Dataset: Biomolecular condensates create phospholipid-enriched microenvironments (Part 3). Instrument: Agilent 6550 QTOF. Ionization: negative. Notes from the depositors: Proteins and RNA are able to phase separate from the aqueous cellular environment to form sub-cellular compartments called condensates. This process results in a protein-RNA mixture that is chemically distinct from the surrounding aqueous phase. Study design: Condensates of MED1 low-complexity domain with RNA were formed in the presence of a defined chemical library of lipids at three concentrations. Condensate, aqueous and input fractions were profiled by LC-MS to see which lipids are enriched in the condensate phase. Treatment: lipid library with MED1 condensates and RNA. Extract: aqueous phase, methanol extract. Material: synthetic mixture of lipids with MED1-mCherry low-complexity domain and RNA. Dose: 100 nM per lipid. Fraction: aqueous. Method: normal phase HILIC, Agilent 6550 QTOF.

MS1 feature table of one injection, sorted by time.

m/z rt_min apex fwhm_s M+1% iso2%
276.054 25.79 5.7e3 15 - -
285.044 25.79 5.3e3 9 - -
154.006 25.79 3.9e3 8 - -
236.041 25.81 1.3e4 16 - -
237.036 25.81 1.1e4 10 - -
191.035 25.81 1.1e4 16 - -
235.023 25.81 1.0e4 21 - -
231.051 25.81 8.8e3 18 - -
277.050 25.81 5.7e3 10 - -
197.021 25.81 3.9e3 9 - -
149.024 25.82 2.7e4 23 - -
173.027 25.82 1.6e4 18 - -
177.016 25.82 9.0e3 11 - -
235.042 25.82 8.7e3 17 - -
234.044 25.82 7.5e3 16 - -
133.011 25.82 6.4e3 16 - -
397.187 25.82 5.3e3 11 - -
132.014 25.82 4.7e3 12 - -
321.120 25.82 4.2e3 4 - -
177.055 25.82 4.1e3 12 - -
175.021 25.84 3.2e4 17 - -
194.031 25.84 1.6e4 18 - -
145.049 25.84 8.6e3 8 - -
304.052 25.84 7.7e3 17 - -
147.031 25.84 6.7e3 16 - -
277.048 25.84 5.3e3 13 - -
398.203 25.84 4.9e3 13 - -
695.082 25.84 4.7e3 12 - -
42.002 25.86 1.9e4 111 - -
345.151 25.86 8.0e3 16 - -
428.214 25.86 5.2e3 15 - -
107.020 25.87 4.4e3 13 - -
202.038 25.87 3.9e3 6 - -
415.195 25.89 3.5e4 17 - -
61.017 25.89 1.9e4 68 - -
436.978 25.89 1.3e4 16 35 -
164.042 25.91 1.6e4 83 - -
267.087 25.91 7.6e3 30 - -
370.020 25.91 4.2e3 10 - -
327.180 25.94 7.6e3 29 - -
280.162 25.94 7.1e3 18 - -
279.125 25.94 4.8e3 10 - -
257.103 25.94 4.6e3 5 - -
138.020 25.96 6.5e3 21 - -
438.980 25.96 6.0e3 14 - -
486.955 25.96 5.1e3 13 - -
142.976 25.97 3.1e4 5 - -
548.897 25.97 2.9e4 4 - -
369.192 25.97 2.9e4 12 27 -
181.087 25.97 2.7e4 68 - -
194.090 25.97 2.5e4 89 - -
179.071 25.97 2.4e4 10 - -
219.103 25.97 2.4e4 18 20 -
263.163 25.97 2.4e4 4 - -
283.059 25.97 2.4e4 7 - -
395.243 25.97 2.3e4 7 - -
354.943 25.97 1.9e4 4 - -
265.180 25.97 1.8e4 132 - -
228.134 25.97 1.8e4 5 - -
281.156 25.97 1.8e4 12 - -
347.127 25.97 1.7e4 6 - -
235.133 25.97 1.6e4 42 - -
277.145 25.97 1.6e4 39 - -
452.920 25.97 1.6e4 4 - -
235.097 25.97 1.5e4 16 - -
336.972 25.97 1.5e4 8 - -
145.098 25.97 1.5e4 5 - -
151.076 25.97 1.4e4 71 - -
198.041 25.97 1.4e4 4 - -
434.948 25.97 1.3e4 6 - -
283.118 25.97 1.2e4 14 - -
279.160 25.97 1.2e4 99 - -
390.036 25.97 1.2e4 9 - -
576.965 25.97 1.2e4 5 - -
368.215 25.97 1.1e4 68 - -
299.149 25.97 1.1e4 31 - -
341.196 25.97 1.1e4 9 - -
213.113 25.97 1.0e4 17 - -
168.030 25.97 1.0e4 24 - -
285.170 25.97 9.9e3 33 - -
225.078 25.97 9.8e3 21 - -
353.198 25.97 9.1e3 17 - -
211.098 25.97 9.0e3 36 - -
226.146 25.97 8.7e3 20 - -
313.165 25.97 8.5e3 10 - -
674.940 25.97 8.5e3 6 - -
321.114 25.97 8.2e3 6 - -
214.998 25.97 8.2e3 5 - -
165.092 25.97 7.7e3 16 - -
136.016 25.97 7.6e3 10 - -
267.158 25.97 7.5e3 20 - -
292.165 25.97 7.0e3 9 - -
213.077 25.97 6.5e3 20 - -
416.026 25.97 5.7e3 19 - -
440.990 25.97 5.6e3 14 - -
308.159 25.97 4.3e3 10 - -
407.149 25.99 3.7e4 6 21 -
241.109 25.99 3.3e4 32 - -
646.875 25.99 2.4e4 4 - -
478.988 25.99 2.2e4 5 - -
